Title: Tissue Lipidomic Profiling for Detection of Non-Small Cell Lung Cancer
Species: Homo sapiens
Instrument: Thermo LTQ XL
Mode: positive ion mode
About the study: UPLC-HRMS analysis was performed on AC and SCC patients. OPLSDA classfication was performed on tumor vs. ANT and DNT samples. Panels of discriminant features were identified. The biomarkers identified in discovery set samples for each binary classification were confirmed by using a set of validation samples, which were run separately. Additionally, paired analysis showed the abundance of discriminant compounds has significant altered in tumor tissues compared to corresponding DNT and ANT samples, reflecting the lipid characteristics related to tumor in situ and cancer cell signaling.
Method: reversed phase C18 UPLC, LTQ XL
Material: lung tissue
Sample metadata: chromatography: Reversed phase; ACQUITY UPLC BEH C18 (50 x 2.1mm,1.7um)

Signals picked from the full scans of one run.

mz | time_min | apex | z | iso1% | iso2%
386.3567 | 11.18 | 3.6e3 | - | - | -
329.2861 | 11.18 | 1.9e3 | - | - | -
734.6027 | 11.20 | 1.6e4 | 1 | 48 | -
197.2093 | 11.20 | 1.5e4 | - | - | -
768.5861 | 11.20 | 4.7e3 | - | - | -
521.5089 | 11.21 | 1.2e4 | - | - | -
838.5692 | 11.21 | 8.0e3 | 1 | 72 | -
735.5430 | 11.21 | 7.8e3 | - | - | -
76.0386 | 11.21 | 7.2e3 | - | - | -
539.5334 | 11.21 | 7.0e3 | - | - | -
429.7056 | 11.21 | 6.5e3 | - | - | -
121.1195 | 11.21 | 4.6e3 | - | - | -
228.1668 | 11.21 | 4.0e3 | - | - | -
190.9799 | 11.21 | 2.3e3 | - | - | -
731.6037 | 11.23 | 4.8e4 | 1 | 36 | -
757.5507 | 11.23 | 1.3e4 | - | - | -
429.6982 | 11.23 | 6.2e3 | - | - | -
700.5244 | 11.23 | 5.1e3 | - | - | -
241.7067 | 11.23 | 2.6e3 | - | - | -
81.7315 | 11.24 | 6.3e4 | - | - | -
838.5545 | 11.24 | 1.8e4 | - | - | -
70.9349 | 11.24 | 4.8e3 | - | - | -
283.6405 | 11.24 | 1.9e3 | - | - | -
197.1311 | 11.26 | 4.9e3 | - | - | -
726.5407 | 11.26 | 3.8e3 | - | - | -
204.1225 | 11.26 | 2.8e3 | - | - | -
734.5943 | 11.28 | 1.6e4 | 1 | 46 | -
734.5385 | 11.28 | 1.6e4 | - | - | -
189.0962 | 11.28 | 3.5e3 | - | - | -
163.1324 | 11.28 | 2.5e3 | - | - | -
734.6497 | 11.28 | 2.1e3 | - | - | -
88.5040 | 11.28 | 2.0e3 | - | - | -
756.5479 | 11.29 | 2.6e4 | - | - | -
197.2118 | 11.29 | 1.5e4 | - | - | -
732.6163 | 11.29 | 9.7e3 | - | - | -
734.5095 | 11.29 | 5.9e3 | - | - | -
227.1663 | 11.29 | 4.3e3 | - | - | -
318.2992 | 11.29 | 2.9e3 | - | - | -
138.0906 | 11.29 | 2.1e3 | - | - | -
53.7436 | 11.29 | 1.8e3 | - | - | -
